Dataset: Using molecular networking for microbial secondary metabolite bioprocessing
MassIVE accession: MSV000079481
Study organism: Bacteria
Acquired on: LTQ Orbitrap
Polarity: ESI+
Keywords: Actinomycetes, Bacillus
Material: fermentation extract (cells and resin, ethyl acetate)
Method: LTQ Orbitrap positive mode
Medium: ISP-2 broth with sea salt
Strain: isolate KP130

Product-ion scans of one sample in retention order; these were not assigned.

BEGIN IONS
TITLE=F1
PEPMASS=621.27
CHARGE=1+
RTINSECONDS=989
241.107 21
259.117 26
277.128 13
327.144 9
345.154 86
346.158 20
363.165 28
364.168 6
431.191 61
432.194 18
449.201 52
450.205 17
517.228 57
518.231 19
535.238 100
536.241 27
603.264 53
604.268 16
END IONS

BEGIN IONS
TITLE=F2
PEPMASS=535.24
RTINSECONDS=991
155.071 10
241.108 4
259.118 12
273.818 11
277.128 6
345.155 39
363.165 21
431.192 30
449.202 100
517.229 36
END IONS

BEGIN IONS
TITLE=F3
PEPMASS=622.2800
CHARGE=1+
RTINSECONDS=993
173.081 5
241.107 15
259.118 21
277.128 11
327.144 7
345.154 70
346.158 10
363.165 23
431.191 53
432.194 10
449.202 42
450.205 9
517.228 50
518.231 11
535.238 100
536.241 19
603.264 52
604.268 12
END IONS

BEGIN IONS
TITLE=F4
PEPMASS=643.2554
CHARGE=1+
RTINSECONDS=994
195.063 6
213.074 6
281.100 62
282.103 6
299.110 25
367.137 97
368.140 14
385.147 81
386.151 10
453.174 100
454.177 17
471.184 79
472.188 13
539.210 98
540.213 20
557.221 78
558.224 16
END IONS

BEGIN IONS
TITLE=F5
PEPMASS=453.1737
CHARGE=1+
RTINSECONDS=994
195.063 12
273.819 6
281.100 100
282.103 10
367.136 90
368.140 12
END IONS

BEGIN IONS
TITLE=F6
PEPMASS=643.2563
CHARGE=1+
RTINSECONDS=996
195.063 6
213.073 6
281.099 59
282.103 6
299.110 24
367.136 96
368.140 13
385.147 79
386.150 9
453.173 100
454.176 17
471.183 75
472.187 12
539.209 96
540.212 19
557.220 77
558.223 16
END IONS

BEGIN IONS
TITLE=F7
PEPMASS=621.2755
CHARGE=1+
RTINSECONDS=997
191.092 3
241.107 13
259.118 19
277.129 10
327.144 6
345.154 64
346.158 7
363.165 21
431.191 48
432.195 6
449.202 38
450.206 6
517.228 49
518.232 7
535.239 100
536.242 12
603.265 56
604.269 8
END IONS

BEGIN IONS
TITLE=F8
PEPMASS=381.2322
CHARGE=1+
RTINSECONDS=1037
171.092 4
185.107 10
186.115 22
199.123 19
275.154 4
277.170 100
278.173 16
289.170 8
290.178 7
END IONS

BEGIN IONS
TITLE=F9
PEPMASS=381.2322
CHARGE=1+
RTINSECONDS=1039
171.092 4
185.108 11
186.115 23
199.123 18
275.154 4
277.170 100
278.173 15
289.170 9
290.178 7
END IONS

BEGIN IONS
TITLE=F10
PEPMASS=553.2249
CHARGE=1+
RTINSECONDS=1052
195.063 6
209.078 4
273.819 10
281.100 33
295.115 46
296.119 5
367.136 38
368.141 3
381.152 81
382.156 9
453.174 20
454.176 3
467.189 100
468.193 16
END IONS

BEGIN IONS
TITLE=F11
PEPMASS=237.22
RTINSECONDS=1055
81.070 3
95.085 4
109.101 6
121.101 3
123.117 5
135.117 8
137.132 4
149.132 13
163.148 15
219.210 100
END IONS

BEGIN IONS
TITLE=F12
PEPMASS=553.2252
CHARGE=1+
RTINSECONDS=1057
195.063 4
204.237 3
252.138 5
273.819 22
281.099 42
284.079 4
295.115 45
296.118 5
329.323 5
367.136 47
368.140 4
381.152 85
382.155 8
448.243 4
453.173 36
454.177 6
467.188 100
468.192 11
END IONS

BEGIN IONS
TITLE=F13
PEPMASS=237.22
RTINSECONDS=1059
81.070 4
95.085 5
109.101 7
121.101 3
123.117 7
135.117 8
137.132 4
149.132 14
163.148 17
219.210 100
END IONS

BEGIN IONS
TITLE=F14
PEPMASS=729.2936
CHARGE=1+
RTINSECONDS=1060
281.099 29
299.110 15
367.136 75
368.140 12
385.147 49
386.150 7
453.173 100
454.176 19
471.184 75
472.187 14
539.209 93
540.213 21
557.220 65
558.223 15
625.246 95
626.250 25
643.257 74
644.260 19
END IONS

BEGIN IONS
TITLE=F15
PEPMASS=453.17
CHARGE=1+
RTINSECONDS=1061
195.063 12
273.818 7
281.100 100
282.103 9
367.136 93
368.140 12
END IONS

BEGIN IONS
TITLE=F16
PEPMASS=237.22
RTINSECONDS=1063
81.070 4
95.085 5
109.101 7
121.101 3
123.117 6
135.117 8
137.132 4
149.132 15
163.148 18
177.163 3
219.210 100
END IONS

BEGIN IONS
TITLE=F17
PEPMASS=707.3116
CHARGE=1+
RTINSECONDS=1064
241.107 14
259.117 14
273.818 7
277.128 8
327.144 9
345.154 52
363.165 26
413.180 5
431.190 69
449.201 26
499.216 3
517.227 57
535.238 30
603.264 60
621.274 100
689.300 72
END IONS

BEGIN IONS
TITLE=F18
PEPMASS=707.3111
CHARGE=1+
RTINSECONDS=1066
241.107 17
259.118 19
345.154 60
346.158 14
363.165 32
431.191 80
432.194 23
449.201 32
517.227 59
518.231 21
535.238 31
536.241 14
603.264 61
604.268 25
621.275 100
622.278 32
689.300 81
690.304 37
END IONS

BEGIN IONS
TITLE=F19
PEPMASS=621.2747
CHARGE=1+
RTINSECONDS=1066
199.220 4
241.107 8
252.138 6
259.118 12
264.104 6
273.818 38
277.129 5
284.078 7
329.321 6
345.154 53
363.164 15
418.367 5
431.191 39
448.243 6
449.201 25
517.228 51
535.238 100
603.264 63
END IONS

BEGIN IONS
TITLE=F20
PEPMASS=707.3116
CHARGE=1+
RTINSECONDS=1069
241.107 14
259.117 15
273.818 7
277.128 8
327.143 9
345.154 51
363.165 26
413.180 5
431.190 72
449.201 26
499.217 3
517.227 56
535.238 31
603.264 60
621.274 100
689.300 64
END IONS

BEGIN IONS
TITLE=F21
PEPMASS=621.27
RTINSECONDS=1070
204.239 4
241.107 8
259.117 14
273.052 6
273.818 6
277.128 6
284.079 5
302.270 4
327.142 4
345.154 54
363.164 20
418.363 3
431.191 35
448.257 5
449.201 32
517.228 43
535.238 100
603.264 56
END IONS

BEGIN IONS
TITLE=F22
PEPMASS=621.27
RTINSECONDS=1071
241.108 9
259.118 12
273.818 28
276.138 3
277.128 5
277.922 3
284.078 5
301.200 3
327.142 4
329.335 5
345.154 55
363.165 16
386.384 3
431.191 45
449.201 32
517.228 46
535.238 100
603.264 59
END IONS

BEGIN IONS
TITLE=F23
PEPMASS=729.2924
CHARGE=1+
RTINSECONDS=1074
281.100 35
299.110 15
367.137 72
368.140 10
385.147 51
386.151 7
453.173 100
454.177 19
471.184 76
472.187 12
539.210 93
540.213 21
557.221 68
558.224 15
625.247 94
626.250 26
643.257 75
644.261 20
END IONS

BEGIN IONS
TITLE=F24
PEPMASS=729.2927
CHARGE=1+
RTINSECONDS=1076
281.099 35
299.110 14
367.136 73
368.140 10
385.147 49
386.150 7
453.173 100
454.177 17
471.184 77
472.187 13
539.209 95
540.213 19
557.220 63
558.224 13
625.246 94
626.250 25
643.257 74
644.260 19
END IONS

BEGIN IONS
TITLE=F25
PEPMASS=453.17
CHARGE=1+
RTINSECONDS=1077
195.063 12
281.099 100
282.103 9
367.136 92
368.140 13
END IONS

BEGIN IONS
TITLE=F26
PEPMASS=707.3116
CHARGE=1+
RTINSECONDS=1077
241.107 11
259.118 13
273.818 6
277.128 7
327.144 8
345.154 43
363.165 26
413.181 4
431.191 64
449.202 23
517.228 52
535.238 24
603.264 58
621.275 100
622.277 3
689.300 72
690.304 3
END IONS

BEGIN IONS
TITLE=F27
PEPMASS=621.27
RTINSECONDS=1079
241.107 6
252.121 6
259.118 16
273.819 44
277.128 10
284.079 8
327.144 6
329.300 6
345.155 59
363.165 17
363.827 5
418.388 6
431.191 42
448.215 6
449.201 28
517.227 44
535.239 100
603.265 58
END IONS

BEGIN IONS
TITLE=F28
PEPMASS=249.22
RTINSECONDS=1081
81.070 3
95.085 7
109.101 8
121.101 6
123.117 4
133.101 4
135.117 12
147.117 5
149.132 12
161.132 10
163.148 4
175.148 24
189.163 4
231.210 100
END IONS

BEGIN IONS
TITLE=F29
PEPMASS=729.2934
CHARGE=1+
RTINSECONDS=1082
273.818 7
281.099 41
299.110 15
367.136 70
368.140 10
385.147 50
453.173 100
454.177 17
471.184 78
472.187 14
539.209 94
540.213 21
557.220 68
558.223 14
625.246 97
626.250 26
643.257 73
644.260 21
END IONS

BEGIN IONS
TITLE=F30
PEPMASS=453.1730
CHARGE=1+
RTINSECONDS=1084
195.063 12
204.237 3
273.818 21
281.100 94
282.103 9
284.079 4
329.290 3
367.136 100
368.140 14
448.195 3
END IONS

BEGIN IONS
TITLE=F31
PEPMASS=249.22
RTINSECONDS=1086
95.085 6
109.101 7
121.101 6
123.117 3
133.101 4
135.117 10
147.117 5
149.132 10
161.132 11
163.148 5
175.148 20
189.164 4
191.179 3
231.210 100
END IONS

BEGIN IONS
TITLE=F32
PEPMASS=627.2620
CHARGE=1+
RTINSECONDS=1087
213.073 6
265.104 18
273.818 14
281.099 27
299.110 20
351.141 72
352.145 10
367.136 10
385.147 71
386.149 10
437.178 92
438.181 19
471.183 77
472.187 16
523.214 100
524.218 25
END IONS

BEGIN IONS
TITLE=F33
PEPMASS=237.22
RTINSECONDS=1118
109.101 4
123.117 4
135.117 7
137.132 4
149.132 10
163.148 11
219.210 100
END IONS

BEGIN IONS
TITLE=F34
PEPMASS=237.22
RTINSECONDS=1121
95.086 3
109.101 4
123.117 5
135.117 8
137.132 4
149.132 11
163.148 12
219.210 100
END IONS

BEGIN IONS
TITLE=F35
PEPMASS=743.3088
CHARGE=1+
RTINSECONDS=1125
281.099 27
295.115 25
367.136 29
381.152 49
385.147 34
399.162 21
453.173 25
467.189 79
471.183 42
485.199 41
553.225 86
554.228 19
557.220 24
571.235 46
639.261 100
640.265 28
657.272 62
658.275 17
END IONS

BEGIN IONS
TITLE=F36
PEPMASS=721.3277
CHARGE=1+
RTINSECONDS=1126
241.107 8
255.122 8
259.117 9
345.154 26
359.170 27
363.164 14
377.181 14
431.191 30
445.206 47
449.202 13
463.217 18
517.228 22
531.243 42
549.253 22
603.265 11
617.280 57
635.290 100
703.316 62
END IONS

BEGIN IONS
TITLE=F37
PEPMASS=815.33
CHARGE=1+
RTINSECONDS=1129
281.100 33
367.137 56
385.147 22
453.173 92
454.177 18
471.184 63
539.209 95
540.213 22
557.220 69
558.224 15
625.247 100
626.250 27
643.257 69
644.260 18
711.282 97
712.286 31
729.293 76
730.297 24
END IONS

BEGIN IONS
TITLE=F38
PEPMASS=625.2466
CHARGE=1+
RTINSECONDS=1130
195.063 4
273.818 13
281.100 33
282.103 3
367.136 92
368.140 13
453.173 89
454.176 14
539.209 100
540.213 22
END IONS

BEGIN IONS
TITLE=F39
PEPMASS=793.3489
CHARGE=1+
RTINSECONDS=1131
241.107 16
259.118 13
273.818 10
277.128 6
327.144 12
345.154 42
363.165 23
413.181 8
431.191 74
449.202 40
499.217 6
517.228 90
535.238 24
603.264 71
621.275 32
689.301 63
707.311 100
775.337 73
END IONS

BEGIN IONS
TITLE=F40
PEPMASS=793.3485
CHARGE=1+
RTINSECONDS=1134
241.107 17
259.118 12
273.819 12
327.144 11
345.154 39
363.165 22
413.181 7
431.191 74
449.202 44
499.217 6
517.228 81
535.239 25
585.254 6
603.265 71
621.275 28
689.301 61
707.312 100
775.337 70
END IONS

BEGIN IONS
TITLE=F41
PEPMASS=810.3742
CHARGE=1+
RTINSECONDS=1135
241.107 9
259.118 5
273.819 8
327.145 6
345.155 23
363.165 15
413.181 4
431.191 42
449.202 28
517.228 49
535.239 17
603.265 43
621.276 15
689.302 32
707.312 59
775.338 33
793.349 100
794.353 4
END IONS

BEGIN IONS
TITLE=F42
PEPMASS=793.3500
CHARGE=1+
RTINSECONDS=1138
241.107 17
259.117 12
273.818 9
277.127 7
327.143 9
345.154 40
363.165 20
413.180 9
431.190 75
449.201 41
517.228 95
535.238 22
603.264 72
621.274 33
689.301 56
707.311 100
775.336 75
776.342 14
END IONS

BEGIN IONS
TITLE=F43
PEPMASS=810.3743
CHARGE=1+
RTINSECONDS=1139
241.107 9
259.118 5
273.818 9
327.144 7
345.155 21
363.165 15
431.191 40
449.202 28
517.228 49
535.238 18
603.265 39
621.276 16
689.301 34
707.312 57
775.338 34
776.343 6
793.348 100
794.351 18
END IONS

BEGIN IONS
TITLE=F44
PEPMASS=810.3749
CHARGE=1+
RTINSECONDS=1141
241.107 9
259.118 6
273.819 8
327.144 6
345.154 22
363.165 13
431.191 43
449.202 28
499.216 3
517.228 47
535.238 19
585.254 3
603.265 45
621.275 17
689.301 36
707.311 63
775.338 34
793.348 100
END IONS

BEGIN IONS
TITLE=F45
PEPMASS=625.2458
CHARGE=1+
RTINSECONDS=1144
273.818 12
281.100 35
282.102 4
367.137 95
368.140 11
453.173 83
454.177 13
539.210 100
540.213 24
END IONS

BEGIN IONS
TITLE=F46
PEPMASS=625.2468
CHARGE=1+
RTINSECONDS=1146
195.063 4
273.818 14
281.100 35
282.103 3
367.136 89
368.140 12
453.173 88
454.177 12
539.210 100
540.213 19
END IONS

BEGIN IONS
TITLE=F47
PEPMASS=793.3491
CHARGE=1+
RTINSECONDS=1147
241.107 15
259.118 12
327.144 12
345.154 36
363.165 24
413.181 7
431.191 70
449.202 43
499.217 7
517.228 85
535.238 25
603.264 71
621.275 30
689.301 63
707.311 100
708.315 8
775.337 76
776.341 8
END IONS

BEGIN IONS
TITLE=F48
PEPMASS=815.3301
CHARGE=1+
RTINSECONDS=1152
281.100 31
367.136 50
385.147 20
453.173 84
454.177 17
471.184 64
539.209 93
540.213 19
557.220 70
558.224 15
625.246 100
626.250 27
643.257 65
644.260 17
711.282 97
712.286 30
729.293 77
730.296 24
END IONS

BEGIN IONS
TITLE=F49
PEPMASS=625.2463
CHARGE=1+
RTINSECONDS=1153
199.221 5
204.239 3
208.206 3
252.138 5
264.104 4
265.868 6
273.818 33
281.100 33
284.078 7
329.327 7
367.136 84
368.140 10
453.173 92
454.177 13
539.209 100
540.213 24
605.067 3
606.734 4
END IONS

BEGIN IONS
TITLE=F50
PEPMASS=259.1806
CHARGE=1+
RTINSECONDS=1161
120.044 8
129.054 3
144.044 15
160.063 51
161.071 70
162.074 4
173.071 55
174.078 7
175.086 16
187.086 13
189.102 28
190.105 3
201.102 3
203.117 16
217.133 4
223.169 6
241.179 32
259.180 100
END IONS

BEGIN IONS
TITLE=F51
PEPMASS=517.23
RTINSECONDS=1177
155.070 100
204.237 3
241.107 44
252.137 3
259.117 19
273.818 26
284.079 5
327.144 14
329.325 4
345.154 58
431.191 76
448.248 4
END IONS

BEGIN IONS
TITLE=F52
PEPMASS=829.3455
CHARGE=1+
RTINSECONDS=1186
367.136 28
381.152 31
453.173 30
467.189 64
471.184 45
485.199 23
553.225 83
557.220 43
571.235 33
639.262 95
640.265 25
643.257 32
657.272 38
725.298 100
726.301 31
729.293 28
743.308 55
744.312 18
END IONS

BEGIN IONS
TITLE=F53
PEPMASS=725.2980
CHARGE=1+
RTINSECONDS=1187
273.818 20
281.099 16
295.115 13
367.136 32
368.140 4
381.152 33
453.173 43
454.178 5
467.189 68
468.191 8
539.210 22
540.213 4
553.226 65
554.229 14
625.247 19
639.262 100
640.266 27
645.493 5
END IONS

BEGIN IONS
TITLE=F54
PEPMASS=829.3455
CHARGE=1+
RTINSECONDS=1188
281.099 20
367.136 29
381.152 34
453.173 31
467.189 67
471.183 41
485.199 28
553.225 84
557.220 36
571.235 41
639.261 97
640.265 27
643.256 24
657.272 49
725.297 100
726.301 31
743.307 68
744.311 21
END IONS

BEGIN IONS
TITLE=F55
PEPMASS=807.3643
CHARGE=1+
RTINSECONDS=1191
241.107 11
273.818 15
345.154 24
359.170 19
363.165 11
431.190 37
445.206 38
449.201 19
463.217 24
517.227 34
531.243 54
549.254 19
603.263 21
617.279 56
635.290 25
703.315 52
721.326 100
789.352 72
END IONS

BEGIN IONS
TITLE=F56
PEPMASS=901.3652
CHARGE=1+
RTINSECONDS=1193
281.100 22
367.137 50
453.173 76
471.184 41
539.209 93
540.213 21
557.220 68
625.247 100
626.250 28
643.257 72
711.282 98
712.286 30
729.293 63
730.297 19
797.320 100
798.324 35
815.330 79
816.333 29
END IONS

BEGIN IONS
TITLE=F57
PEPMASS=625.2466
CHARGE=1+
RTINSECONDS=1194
195.063 4
273.819 12
281.100 36
367.137 90
368.140 12
453.173 93
454.177 13
539.210 100
540.214 21
END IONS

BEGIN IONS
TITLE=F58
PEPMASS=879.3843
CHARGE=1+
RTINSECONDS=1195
241.107 17
273.818 23
327.144 13
345.154 38
363.165 16
413.181 11
431.191 56
449.202 39
517.228 86
535.238 40
603.264 97
621.276 25
671.290 9
689.301 67
707.312 23
775.337 57
793.348 100
861.374 61
END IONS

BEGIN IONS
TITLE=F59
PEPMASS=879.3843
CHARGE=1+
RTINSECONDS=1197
241.108 20
273.819 13
327.144 13
345.154 37
363.165 14
413.182 11
431.192 56
449.201 39
499.217 11
517.228 85
535.239 39
603.265 98
621.276 19
689.301 60
707.313 20
775.339 53
793.348 100
861.375 68
END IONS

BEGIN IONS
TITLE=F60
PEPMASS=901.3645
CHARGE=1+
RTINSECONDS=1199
281.100 21
367.137 47
453.174 75
471.184 39
539.210 95
540.213 20
557.221 66
625.247 100
626.251 24
643.257 68
711.283 96
712.287 28
729.294 62
730.297 18
797.320 98
798.324 32
815.331 80
816.334 27
END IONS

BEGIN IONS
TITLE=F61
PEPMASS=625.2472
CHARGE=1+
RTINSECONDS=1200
273.819 14
281.099 34
282.104 3
367.136 88
368.140 13
453.173 86
454.176 13
539.210 100
540.213 19
END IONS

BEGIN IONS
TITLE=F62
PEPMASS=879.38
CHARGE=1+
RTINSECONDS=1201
241.107 20
273.818 62
327.144 10
345.154 35
363.166 15
431.191 62
448.260 10
449.202 38
517.228 93
535.239 38
603.265 100
621.276 22
645.491 13
689.301 66
707.309 17
775.339 55
793.349 92
861.374 71
END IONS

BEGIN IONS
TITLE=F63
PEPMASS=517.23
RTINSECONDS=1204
155.070 100
162.847 5
199.227 7
204.242 8
230.119 6
241.108 48
252.147 10
259.117 17
264.105 9
273.818 56
284.078 10
327.144 21
329.334 8
345.155 46
390.217 5
431.191 63
448.259 10
509.310 5
END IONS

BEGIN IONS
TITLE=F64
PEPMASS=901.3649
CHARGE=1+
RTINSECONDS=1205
281.100 23
367.137 49
453.173 76
471.184 42
539.210 97
540.213 21
557.220 68
625.247 100
626.250 26
643.257 71
711.283 97
712.286 29
729.293 63
730.297 20
797.320 100
798.323 36
815.330 77
816.333 27
END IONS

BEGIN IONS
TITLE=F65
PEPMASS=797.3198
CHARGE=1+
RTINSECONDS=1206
273.819 15
281.100 17
367.137 30
368.140 5
453.173 75
454.176 13
539.210 81
540.213 16
625.247 78
626.250 18
645.479 4
711.283 100
712.286 27
END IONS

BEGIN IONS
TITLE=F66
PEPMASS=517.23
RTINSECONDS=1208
155.070 100
171.162 6
178.152 7
199.222 7
204.239 11
218.256 5
241.107 44
252.139 9
259.117 14
264.103 11
273.818 61
284.077 11
327.144 19
345.154 47
345.797 7
379.094 6
431.191 67
448.247 12
END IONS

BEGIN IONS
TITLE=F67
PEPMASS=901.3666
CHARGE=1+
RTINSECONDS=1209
281.100 20
367.136 47
453.173 70
471.184 38
539.209 92
540.213 21
557.220 65
625.246 100
626.250 23
643.257 71
711.282 97
712.286 27
729.293 62
730.296 17
797.319 96
798.322 35
815.329 79
816.332 26
END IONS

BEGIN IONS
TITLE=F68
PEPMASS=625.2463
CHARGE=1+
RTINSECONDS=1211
199.220 4
252.138 7
264.103 5
273.818 36
281.099 38
284.079 5
302.949 4
329.322 5
329.407 4
367.136 95
368.140 6
448.246 7
453.173 87
454.177 15
524.461 4
539.210 100
540.212 17
553.966 4
END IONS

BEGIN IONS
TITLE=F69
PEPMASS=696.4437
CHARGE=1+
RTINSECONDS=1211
273.818 8
371.208 15
397.280 5
439.327 5
470.276 5
484.292 22
510.365 10
538.338 11
552.355 5
555.366 7
583.360 100
584.364 8
597.375 44
651.422 52
652.455 9
668.449 71
669.453 7
678.433 23
END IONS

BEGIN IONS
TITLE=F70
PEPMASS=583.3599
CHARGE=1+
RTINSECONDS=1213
204.239 6
220.972 5
264.105 6
265.945 7
273.818 45
284.077 10
329.315 6
371.208 17
397.283 12
418.353 5
448.234 9
470.276 58
484.292 47
538.338 31
539.369 21
555.366 100
556.375 7
565.350 9
END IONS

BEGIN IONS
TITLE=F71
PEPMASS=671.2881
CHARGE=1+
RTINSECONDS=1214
223.094 6
273.818 9
281.100 30
299.110 17
309.131 28
367.136 18
385.147 64
386.150 9
395.167 82
396.171 14
471.184 74
472.187 12
481.204 95
482.207 18
557.220 36
558.224 7
567.241 100
568.244 23
END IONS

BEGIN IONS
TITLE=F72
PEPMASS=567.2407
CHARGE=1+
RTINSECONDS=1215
195.062 7
204.241 8
223.094 10
232.141 6
252.149 6
264.105 9
273.818 52
281.100 31
284.079 10
309.131 53
329.327 9
367.136 76
368.140 10
395.168 71
453.173 21
472.306 8
481.205 100
482.209 20
END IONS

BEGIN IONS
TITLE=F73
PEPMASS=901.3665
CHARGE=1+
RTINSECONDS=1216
273.819 18
281.100 20
367.136 47
453.173 73
471.184 41
539.210 94
540.213 18
557.221 67
625.247 99
626.250 25
643.257 69
711.283 94
712.286 33
729.293 58
797.319 100
798.323 34
815.330 79
816.333 28
END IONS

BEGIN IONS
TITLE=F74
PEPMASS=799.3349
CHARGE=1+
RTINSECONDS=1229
273.818 17
281.100 22
351.141 21
367.136 27
385.146 21
437.178 63
453.173 17
471.184 62
523.215 84
524.218 18
557.220 70
558.222 15
609.251 95
610.255 24
643.257 68
644.261 18
695.288 100
696.291 32
END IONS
